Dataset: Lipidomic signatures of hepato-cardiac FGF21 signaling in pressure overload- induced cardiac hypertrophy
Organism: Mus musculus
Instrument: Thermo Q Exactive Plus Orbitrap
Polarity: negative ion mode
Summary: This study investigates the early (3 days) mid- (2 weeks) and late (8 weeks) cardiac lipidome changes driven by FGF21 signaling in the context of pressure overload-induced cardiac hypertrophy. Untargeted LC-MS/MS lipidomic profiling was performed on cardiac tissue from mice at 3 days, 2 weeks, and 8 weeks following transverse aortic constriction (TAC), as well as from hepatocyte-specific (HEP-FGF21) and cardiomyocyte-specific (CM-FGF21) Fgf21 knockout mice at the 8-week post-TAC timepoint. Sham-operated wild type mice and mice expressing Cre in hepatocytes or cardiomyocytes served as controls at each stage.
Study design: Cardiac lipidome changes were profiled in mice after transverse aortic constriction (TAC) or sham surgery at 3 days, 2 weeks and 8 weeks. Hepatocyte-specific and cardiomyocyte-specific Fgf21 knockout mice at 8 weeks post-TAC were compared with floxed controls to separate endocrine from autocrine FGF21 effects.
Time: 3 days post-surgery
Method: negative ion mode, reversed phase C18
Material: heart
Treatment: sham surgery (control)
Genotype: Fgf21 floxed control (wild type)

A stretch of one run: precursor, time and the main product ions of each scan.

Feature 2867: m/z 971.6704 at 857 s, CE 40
m/z        相対強度
99.924     3.92
113.925    3.50
115.919    100.00
116.920    19.04
116.927    3.65
158.975    22.35
159.975    4.77

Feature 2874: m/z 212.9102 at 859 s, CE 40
m/z        相対強度
68.994     3.57
112.984    3.69
116.994    3.43
118.923    100.00
144.989    3.22
164.996    4.04
192.990    10.08
193.008    3.09
212.910    22.22

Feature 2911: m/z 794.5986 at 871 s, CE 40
m/z        相対強度
115.919    100.00
116.927    3.47
158.975    24.11

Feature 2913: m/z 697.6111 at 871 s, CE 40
m/z        相対強度
61.987     100.00

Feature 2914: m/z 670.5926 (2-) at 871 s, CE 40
m/z        相対強度
105.732    51.17
115.920    65.33
149.183    50.29
344.036    55.96
353.335    60.64
421.617    59.72
451.618    62.79
670.594    100.00

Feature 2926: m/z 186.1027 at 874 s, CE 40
m/z        相対強度
61.987     12.49
99.924     7.18
100.924    3.36
100.945    6.74
111.893    3.47
115.919    100.00
116.919    5.11
127.888    8.80
170.072    6.02
186.103    29.61

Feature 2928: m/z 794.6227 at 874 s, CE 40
m/z        相対強度
115.919    100.00
116.927    5.61
158.975    23.63
204.042    5.39
219.066    19.52
779.602    14.16
794.625    20.52

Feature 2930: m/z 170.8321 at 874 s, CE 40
m/z        相対強度
61.987     9.78
92.994     16.20
102.999    3.24
104.994    13.67
120.989    4.03
126.880    3.03
127.075    4.17
142.992    10.98
151.000    4.92
170.832    100.00

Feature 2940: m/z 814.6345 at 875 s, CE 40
m/z        相対強度
71.073     12.05
78.958     37.74
120.132    15.30
217.235    12.78
281.249    100.00
353.345    28.05
487.125    16.26

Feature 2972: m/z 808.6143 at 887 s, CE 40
m/z        相対強度
115.919    100.00
116.927    3.52
158.974    23.11

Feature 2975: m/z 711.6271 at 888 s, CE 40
m/z        相対強度
61.987     100.00

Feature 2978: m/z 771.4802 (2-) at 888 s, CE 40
m/z        相対強度
152.995    31.91
279.232    100.00
280.236    17.16
283.243    10.88
327.233    30.08
328.237    7.37
415.226    23.00
463.224    11.37
1215.728   4.78
1216.746   4.56

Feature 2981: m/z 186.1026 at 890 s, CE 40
m/z        相対強度
70.056     3.31
116.994    6.26
142.897    5.04
145.076    4.17
145.844    3.82
158.893    5.88
166.992    7.38
170.071    17.04
186.103    100.00

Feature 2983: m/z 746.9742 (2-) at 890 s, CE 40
m/z        相対強度
152.995    42.80
277.218    43.02
278.221    8.01
279.232    100.00
280.236    26.20
283.267    12.56
327.234    19.23
415.226    22.30
423.326    59.03
806.506    9.00

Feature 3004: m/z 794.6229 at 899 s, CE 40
m/z        相対強度
191.034    7.34
191.071    8.90
204.043    16.88
218.058    12.01
219.066    62.79
233.082    15.36
248.105    13.32
287.129    8.81
779.602    74.41
794.623    100.00

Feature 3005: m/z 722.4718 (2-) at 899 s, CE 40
m/z        相対強度
152.995    15.43
277.217    32.91
279.233    100.00
280.236    10.35
413.211    5.91
415.225    22.02
1165.709   3.83
1287.482   3.06

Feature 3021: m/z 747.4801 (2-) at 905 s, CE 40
m/z        相対強度
152.995    19.26
279.233    100.00
280.236    8.39
283.240    3.93
327.233    11.45
415.227    20.23

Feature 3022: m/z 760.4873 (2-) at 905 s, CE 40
m/z        相対強度
152.995    29.74
279.233    100.00
280.236    9.41
283.243    7.17
305.248    48.14
327.233    17.35
415.227    24.08
441.241    6.32
605.373    4.12
1215.735   4.46

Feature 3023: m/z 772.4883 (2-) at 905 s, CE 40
m/z        相対強度
152.994    44.87
279.232    100.00
280.236    18.23
281.248    56.01
283.243    8.61
327.234    37.89
329.249    14.16
415.226    21.36
416.231    9.14
463.226    10.99

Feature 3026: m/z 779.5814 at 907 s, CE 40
m/z        相対強度
62.055     6.95
69.008     7.49
69.012     10.57
125.057    7.25
212.014    7.93
233.066    8.21
394.990    6.63
779.581    100.00

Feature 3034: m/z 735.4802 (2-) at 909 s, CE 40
m/z        相対強度
152.995    18.27
279.233    100.00
280.236    9.02
303.233    21.29
415.227    20.86
1191.728   5.54

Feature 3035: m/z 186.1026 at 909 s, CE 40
m/z        相対強度
68.053     4.81
92.995     5.29
116.995    6.11
142.898    6.71
170.071    16.02
186.103    100.00

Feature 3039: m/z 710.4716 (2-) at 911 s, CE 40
m/z        相対強度
152.995    16.41
253.217    40.72
254.222    4.21
279.233    100.00
280.236    9.30
389.212    5.36
415.228    14.99
954.351    3.04
1141.703   4.21
1214.970   3.00

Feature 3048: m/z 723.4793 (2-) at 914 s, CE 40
m/z        相対強度
152.995    12.38
279.233    100.00
280.236    8.59
415.227    17.15
1167.726   4.80

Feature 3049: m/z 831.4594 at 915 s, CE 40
m/z        相対強度
78.957     100.00
96.968     7.24
152.995    45.90
270.940    5.47
279.233    98.44
415.229    27.10
688.225    4.79
695.470    21.51
771.646    5.82
831.461    67.33

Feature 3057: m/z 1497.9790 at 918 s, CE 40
m/z        相対強度
152.995    50.63
279.233    93.02
281.248    22.29
415.227    32.03
433.236    9.33
695.468    7.98
697.483    36.87
743.468    33.72
745.483    7.71
1497.982   100.00

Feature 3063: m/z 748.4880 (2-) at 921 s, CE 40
m/z        相対強度
152.995    30.00
279.233    100.00
280.236    21.52
281.248    59.67
282.252    11.00
283.241    5.56
327.233    17.76
415.227    22.90
416.230    6.51
417.241    5.64

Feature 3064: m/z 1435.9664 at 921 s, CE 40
m/z        相対強度
152.995    51.46
267.233    29.52
279.233    100.00
403.227    5.86
415.227    24.32
433.234    5.01
683.467    33.06
695.469    31.91
831.463    4.97
1435.966   98.49

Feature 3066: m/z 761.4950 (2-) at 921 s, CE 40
m/z        相対強度
152.995    34.13
279.233    100.00
280.236    7.64
283.243    6.17
307.264    60.21
308.267    5.05
327.233    19.70
415.226    26.34
463.225    5.20
1215.735   5.59

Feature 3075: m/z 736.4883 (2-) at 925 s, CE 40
m/z        相対強度
152.995    23.51
279.233    100.00
280.236    17.76
281.248    15.09
303.231    10.08
305.248    23.85
306.250    6.21
415.224    22.13
522.319    5.92
1026.489   5.13
